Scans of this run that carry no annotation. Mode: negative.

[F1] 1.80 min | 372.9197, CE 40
> 59.0140;100%
> 330.9089;16%
> 236.9760;13%
> 85.0593;13%

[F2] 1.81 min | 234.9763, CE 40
> 59.0140;100%
> 207.9530;4%
> 148.9395;3%
> 234.9762;3%
> 191.9844;2%

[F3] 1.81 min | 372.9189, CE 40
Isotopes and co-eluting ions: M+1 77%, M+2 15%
> 59.0141;100%
> 193.9651;16%
> 108.8550;13%
> 59.8870;12%
> 265.7732;11%

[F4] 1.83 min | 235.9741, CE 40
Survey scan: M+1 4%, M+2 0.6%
> 59.0140;100%
> 191.9847;8%
> 235.9740;5%
> 208.9509;3%

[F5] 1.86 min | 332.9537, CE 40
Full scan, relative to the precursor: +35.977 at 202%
> 59.0141;100%
> 315.3556;82%
> 73.0707;81%
> 80.1147;75%
> 256.9594;74%
> 278.0157;67%
> 266.1927;66%

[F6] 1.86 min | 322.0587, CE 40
> 262.0374;100%
> 98.8683;55%
> 62.9179;52%
> 70.0089;47%

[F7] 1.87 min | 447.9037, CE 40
> 125.0200;100%
> 345.8688;91%
> 281.8310;74%

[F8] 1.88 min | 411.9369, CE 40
> 59.0140;100%
> 235.9741;51%
> 234.9765;16%
> 242.8716;12%
> 207.0871;11%
> 393.3933;11%
> 114.9967;10%
> 108.0858;9%
> 68.9924;8%

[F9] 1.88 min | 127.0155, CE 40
> 114.6413;100%
> 80.9629;85%
> 55.5438;82%
> 84.9191;79%

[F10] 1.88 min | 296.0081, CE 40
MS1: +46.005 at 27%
> 119.0505;100%
> 250.0016;58%
> 115.9294;49%
> 89.9262;35%
> 247.9856;25%
> 218.7576;22%

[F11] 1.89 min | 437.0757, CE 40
> 364.4549;100%
> 101.1341;94%
> 96.9565;88%
> 129.2459;88%
> 285.4474;86%
> 78.4831;77%

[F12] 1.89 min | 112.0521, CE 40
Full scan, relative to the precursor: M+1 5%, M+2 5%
> 112.0520;100%
> 78.4592;2%
> 106.6285;2%
> 57.7134;1%
> 94.0533;1%
> 59.3757;1%

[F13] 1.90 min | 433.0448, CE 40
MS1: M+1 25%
> 135.0318;100%
> 373.0246;88%
> 80.9669;44%
> 150.0660;40%
> 346.2217;40%
> 155.9849;37%
> 101.1370;37%
> 70.0806;34%

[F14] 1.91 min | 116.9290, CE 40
> 116.9289;100%
> 99.9262;34%
> 100.9262;2%

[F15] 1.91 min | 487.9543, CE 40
> 101.1355;100%
> 113.0536;88%
> 90.2094;80%
> 194.6173;79%
> 80.2811;79%
> 272.3159;76%
> 71.6934;74%
> 100.7538;74%

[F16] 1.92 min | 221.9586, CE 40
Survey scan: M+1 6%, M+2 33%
> 59.0141;100%
> 177.9688;38%
> 129.9024;8%
> 52.9445;7%

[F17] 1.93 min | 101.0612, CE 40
> 101.0612;100%
> 57.0350;3%

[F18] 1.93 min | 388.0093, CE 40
> 251.9699;100%
> 55.9844;98%
> 169.0744;87%
> 182.1265;86%

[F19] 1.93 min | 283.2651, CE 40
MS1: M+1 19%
> 283.2652;100%
> 151.0267;2%

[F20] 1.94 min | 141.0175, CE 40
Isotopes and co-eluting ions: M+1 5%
> 59.0140;100%
> 115.8649;10%
> 122.8516;8%

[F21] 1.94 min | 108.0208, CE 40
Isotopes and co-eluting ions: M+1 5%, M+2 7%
> 108.0208;100%
> 90.9237;22%

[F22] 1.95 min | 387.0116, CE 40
> 362.8450;100%
> 200.8701;99%
> 379.1811;96%
> 77.0597;92%

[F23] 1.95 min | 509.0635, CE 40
> 373.0254;100%
> 205.7642;44%
> 493.3939;42%
> 104.8876;39%
> 61.9992;38%
> 135.8695;36%

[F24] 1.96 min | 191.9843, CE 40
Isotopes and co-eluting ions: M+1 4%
> 59.0141;100%
> 107.9268;7%
> 90.9239;3%
> 135.0314;2%

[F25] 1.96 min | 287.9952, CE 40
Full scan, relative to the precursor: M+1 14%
> 59.0141;100%
> 127.1077;8%
> 227.9734;7%
> 98.9963;7%

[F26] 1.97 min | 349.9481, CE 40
> 170.3056;100%
> 67.8545;94%
> 184.4208;94%
> 53.6126;94%
> 94.9249;89%

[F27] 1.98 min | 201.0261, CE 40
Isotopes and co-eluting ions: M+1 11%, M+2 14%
> 59.0141;100%
> 201.0264;13%
> 157.0363;5%
> 158.8936;4%
> 99.9260;4%
> 159.8943;2%

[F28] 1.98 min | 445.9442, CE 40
> 251.9711;100%
> 125.3584;92%
> 65.1655;82%
> 109.8151;82%
> 52.8563;78%
> 79.8997;76%
> 64.5701;74%
> 50.2521;63%

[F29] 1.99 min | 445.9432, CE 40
> 302.2854;100%
> 266.0322;63%
> 330.7166;51%
> 188.9100;51%
> 101.1404;49%
> 57.0095;47%
> 155.0193;45%
> 230.1946;42%
> 54.0836;41%

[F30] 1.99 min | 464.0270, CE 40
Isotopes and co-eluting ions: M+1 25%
> 327.9880;100%
> 181.9953;88%
> 302.2958;88%
> 176.1230;83%

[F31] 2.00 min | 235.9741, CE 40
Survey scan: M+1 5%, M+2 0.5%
> 59.0140;100%
> 191.9847;8%
> 235.9760;4%
> 208.9510;3%

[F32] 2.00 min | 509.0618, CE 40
> 69.9855;100%
> 253.2592;75%
> 70.9088;72%
> 345.1530;72%

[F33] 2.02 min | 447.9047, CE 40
> 135.2618;100%
> 202.9689;99%
> 56.7049;89%
> 92.0555;84%

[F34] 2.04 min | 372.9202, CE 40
> 59.0140;100%
> 193.9660;32%
> 149.9613;23%
> 370.1374;22%
> 134.9977;21%
> 233.2372;19%
> 190.2305;18%
> 210.2595;18%

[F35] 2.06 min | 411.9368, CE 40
> 59.0140;100%
> 235.9740;49%
> 234.9752;18%
> 196.1686;14%
> 386.4213;13%
> 52.0399;12%

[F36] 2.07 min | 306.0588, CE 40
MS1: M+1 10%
> 72.4219;100%
> 111.8923;86%
> 74.5055;85%
> 112.5719;84%
> 101.1370;81%
> 93.9660;79%
> 95.8088;77%

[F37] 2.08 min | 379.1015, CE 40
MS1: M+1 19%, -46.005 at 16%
> 302.3029;100%
> 172.9507;69%
> 59.0139;59%
> 64.0768;50%
> 209.1924;49%
> 129.9011;46%

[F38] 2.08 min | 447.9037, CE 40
> 363.8720;100%
> 336.5803;91%
> 75.5839;87%
> 70.3176;84%
> 88.1282;83%

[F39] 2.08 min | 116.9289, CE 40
> 116.9289;100%
> 99.9262;33%
> 100.9263;2%

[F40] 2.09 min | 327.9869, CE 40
> 151.0266;100%
> 327.9891;15%
> 108.0207;13%
> 267.9665;4%
> 234.9554;4%
> 284.9824;3%
> 92.0259;2%
> 285.9789;2%
> 218.9591;2%
> 152.0303;2%

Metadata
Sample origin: Mus musculus
Mass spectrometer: Thermo Q Exactive HF hybrid Orbitrap
Genotype: Shank3b knockout
Material: anterior cingulate cortex
This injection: sample source: Anterior Cingulate Cortex; chromatography: Reversed phase; Thermo Hypersil GOLD aQ (100 x 2.1mm,1.9um); treatment: KO
Data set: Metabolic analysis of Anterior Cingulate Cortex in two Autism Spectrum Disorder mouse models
